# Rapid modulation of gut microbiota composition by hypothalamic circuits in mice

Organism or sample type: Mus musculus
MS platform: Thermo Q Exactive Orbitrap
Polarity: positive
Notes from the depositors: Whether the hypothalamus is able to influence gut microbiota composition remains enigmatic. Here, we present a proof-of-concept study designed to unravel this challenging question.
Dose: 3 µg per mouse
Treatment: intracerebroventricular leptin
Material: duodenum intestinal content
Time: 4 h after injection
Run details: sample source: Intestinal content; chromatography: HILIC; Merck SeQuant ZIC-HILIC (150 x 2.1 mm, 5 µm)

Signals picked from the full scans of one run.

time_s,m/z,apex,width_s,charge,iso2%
526,472.3127,2.4e5,13,-,-
526,184.0645,2.1e5,16,-,-
530,150.0774,2.6e5,10,-,-
530,161.1364,2.4e5,19,-,-
533,144.0807,1.7e6,19,-,-
533,247.1106,1.6e6,13,-,-
533,132.0810,1.5e6,20,-,-
533,118.0650,1.1e6,16,-,-
533,403.2003,5.8e5,16,-,-
533,130.1086,5.5e5,19,-,-
533,415.2546,5.1e5,19,-,-
533,431.2495,4.1e5,16,-,-
533,350.1738,3.0e5,13,-,-
533,719.5690,3.0e5,13,-,-
533,542.3222,2.9e5,16,-,-
533,560.3076,2.9e5,19,-,-
533,359.1031,2.8e5,20,-,-
533,74.0233,2.3e5,23,-,-
533,126.0660,1.7e5,23,-,-
533,106.0525,1.3e5,68,-,-
533,130.1226,1.2e5,16,-,-
533,405.2127,1.1e5,13,-,-
533,124.0758,6.0e4,13,-,-
536,480.3443,1.8e6,10,1,-
536,131.0896,1.7e6,16,-,-
536,114.0550,1.4e6,10,-,-
536,312.1912,1.2e6,32,-,-
536,389.2388,7.5e5,13,-,-
536,186.1124,7.4e5,13,-,-
536,391.2005,6.1e5,13,-,-
536,132.1378,6.0e5,16,-,-
536,184.0723,6.0e5,23,-,-
536,189.1233,5.7e5,13,-,-
536,447.2445,5.3e5,16,-,-
536,413.3117,3.0e5,13,-,-
536,204.0866,1.9e5,10,-,-
536,306.1482,1.7e5,13,-,-
536,112.0756,1.7e5,16,-,-
536,141.1022,1.7e5,77,-,-
536,128.0705,1.2e5,74,-,-
536,240.1089,1.1e5,20,-,-
536,101.0710,9.0e4,39,-,-
536,83.0671,8.0e4,20,-,-
536,174.1276,6.9e4,65,-,-
539,276.1438,1.3e6,13,-,-
539,389.1844,4.5e5,16,-,-
539,346.1965,3.3e5,20,-,-
543,83.0630,7.8e5,55,-,-
543,171.1127,3.6e5,13,-,-
543,433.2651,3.3e5,23,-,-
543,134.1174,2.8e5,10,-,-
543,659.3390,2.3e5,16,1,-
546,518.3235,8.1e5,16,-,-
546,138.0484,4.4e5,10,-,-
546,113.0709,3.2e5,13,-,-
546,512.3077,1.9e5,13,-,-
549,104.0528,1.7e6,10,-,-
549,162.0759,1.3e6,16,-,-
549,482.3239,1.1e6,13,-,-
549,155.0685,1.0e6,10,-,-
549,158.0677,9.6e5,10,-,-
549,102.0549,8.6e5,16,-,-
549,151.0552,6.1e5,10,-,-
549,60.0446,4.1e5,29,-,-
549,83.0659,8.3e4,23,-,-
549,358.1716,6.6e4,16,-,-
549,81.0252,6.2e4,26,-,-
552,100.0756,1.9e6,16,-,-
552,84.0807,1.3e6,39,-,-
552,64.0160,9.7e5,51,-,-
552,187.1076,8.9e5,19,-,-
552,105.0422,6.2e5,29,-,-
552,145.1335,5.9e5,13,-,-
552,179.0404,5.3e5,10,-,-
552,177.0433,5.3e5,10,-,-
552,121.0986,4.6e5,10,-,-
552,83.0400,3.0e5,29,-,-
552,250.1282,2.4e5,16,-,-
552,181.0374,2.0e5,10,-,-
552,601.3542,1.6e5,19,-,-
552,82.0526,9.8e4,74,-,-
555,267.1335,1.5e6,16,-,-
555,274.1756,1.2e6,16,1,-
555,132.0768,8.6e5,19,-,-
555,72.0808,7.2e5,23,-,-
555,79.0290,6.5e5,36,-,-
555,502.2865,4.9e5,13,-,-
555,331.1968,4.5e5,10,-,-
555,373.2440,4.1e5,13,-,-
555,132.1081,3.5e5,26,-,-
555,599.3389,3.2e5,13,-,-
555,559.3076,3.2e5,26,-,-
555,486.2915,2.7e5,16,1,-
555,447.2804,2.0e5,19,-,-
555,61.0286,2.0e5,73,-,-
555,194.0480,1.8e5,19,-,-
555,516.3020,1.7e5,26,-,-
555,173.0920,1.5e5,80,-,-
555,358.1967,1.4e5,19,-,-
555,102.0883,1.2e5,16,-,-
555,155.0814,9.4e4,36,-,-
555,232.1177,9.3e4,13,-,-
555,179.0637,7.8e4,48,-,-
555,153.1021,7.8e4,58,-,-
555,324.2894,7.0e4,29,-,-
555,217.1180,5.9e4,19,-,-
559,286.1756,1.8e6,16,1,-
559,61.0399,1.7e6,16,-,-
559,146.1174,1.7e6,23,1,-
559,470.3331,1.6e6,13,-,-
559,202.1184,1.5e6,13,1,-
559,74.0964,1.2e6,51,-,-
559,357.2127,1.1e6,19,1,-
559,383.2283,1.1e6,19,1,-
559,130.1590,8.7e5,861,1,-
559,297.1440,7.5e5,16,1,-
559,352.1862,7.0e5,13,-,-
559,430.2654,5.1e5,13,-,-
559,344.1633,4.5e5,16,-,-
559,417.2338,3.7e5,23,-,-
559,371.2282,3.6e5,19,-,-
559,444.2808,3.0e5,10,-,-
559,460.2761,2.9e5,45,-,-
559,130.1085,2.8e5,13,-,-
559,130.0498,2.5e5,55,-,-
559,171.1491,2.2e5,109,-,-
559,415.2538,1.8e5,10,-,-
559,166.0806,1.8e5,68,-,-
559,378.1688,1.5e5,16,-,-
559,533.2733,1.5e5,23,-,-
559,421.2105,1.1e5,36,-,-
559,117.1023,9.4e4,36,-,-
559,149.0459,8.9e4,32,-,-
559,213.9827,8.6e4,39,-,-
559,69.0448,8.0e4,45,-,-
559,717.3338,7.8e4,13,-,-
562,120.0978,1.8e6,19,-,-
562,318.2018,1.8e6,13,1,-
562,120.0661,1.3e6,19,-,-
562,215.1388,8.0e5,35,-,-
562,120.1077,7.4e5,16,1,45
562,281.1491,7.0e5,10,-,-
562,120.1373,5.7e5,19,-,-
562,243.1336,5.5e5,13,-,-
562,330.2018,4.4e5,32,-,-
562,146.9803,4.2e5,77,-,-
562,403.1971,3.6e5,13,-,-
562,401.2390,3.3e5,32,-,-
562,211.0745,2.5e5,16,-,-
562,120.1108,2.3e5,16,-,-
562,138.0681,2.0e5,13,-,-
562,300.2016,1.7e5,26,-,-
562,81.0422,1.5e5,48,-,-
562,157.0971,9.3e4,36,-,-
562,134.0270,4.9e4,16,-,-
565,167.0483,1.6e6,10,-,-
565,304.1861,1.2e6,22,-,-
565,477.2815,8.2e5,10,1,-
565,144.0654,5.7e5,16,-,-
565,217.1545,5.4e5,13,-,-
565,336.1582,4.7e5,13,-,-
565,407.2283,4.6e5,10,-,-
565,129.1022,4.3e5,16,-,-
565,363.1692,3.0e5,13,-,-
565,350.1718,2.9e5,32,-,-
565,419.2498,2.8e5,16,-,-
565,501.3028,1.9e5,26,-,-
565,318.1474,1.7e5,22,-,-
565,442.2652,1.2e5,35,-,-
565,179.0484,1.0e5,32,-,-
565,156.1382,9.3e4,22,-,-
565,152.0817,8.9e4,45,-,-
565,126.0549,8.0e4,39,-,-
565,117.0739,6.5e4,32,-,-
565,81.0480,6.0e4,19,-,-
568,182.9850,7.6e5,67,-,-
568,83.0578,7.2e5,105,-,-
568,128.0817,6.3e5,13,-,-
568,60.0810,5.2e5,73,-,-
568,446.2603,4.1e5,26,-,-
568,111.0554,3.6e5,61,-,-
568,461.2601,3.1e5,26,-,-
568,397.2441,2.1e5,19,-,-
568,260.1237,2.0e5,13,-,-
568,108.0574,1.5e5,55,-,-
568,197.0008,1.4e5,70,-,-
568,490.2868,1.2e5,32,-,-
568,105.1041,9.3e4,16,-,-
568,388.2533,8.6e4,65,-,-
568,81.0643,7.3e4,45,-,-
568,372.3103,6.9e4,61,-,-
568,169.0970,5.8e4,58,-,-
572,176.1644,9.4e5,13,-,-
572,332.1811,9.0e5,16,-,-
572,144.9821,8.9e5,73,-,-
572,614.3506,7.5e5,13,-,-
572,74.0601,6.1e5,45,-,-
572,456.2811,6.0e5,13,-,-
572,423.2594,4.1e5,26,1,-
572,377.1837,4.0e5,13,-,-
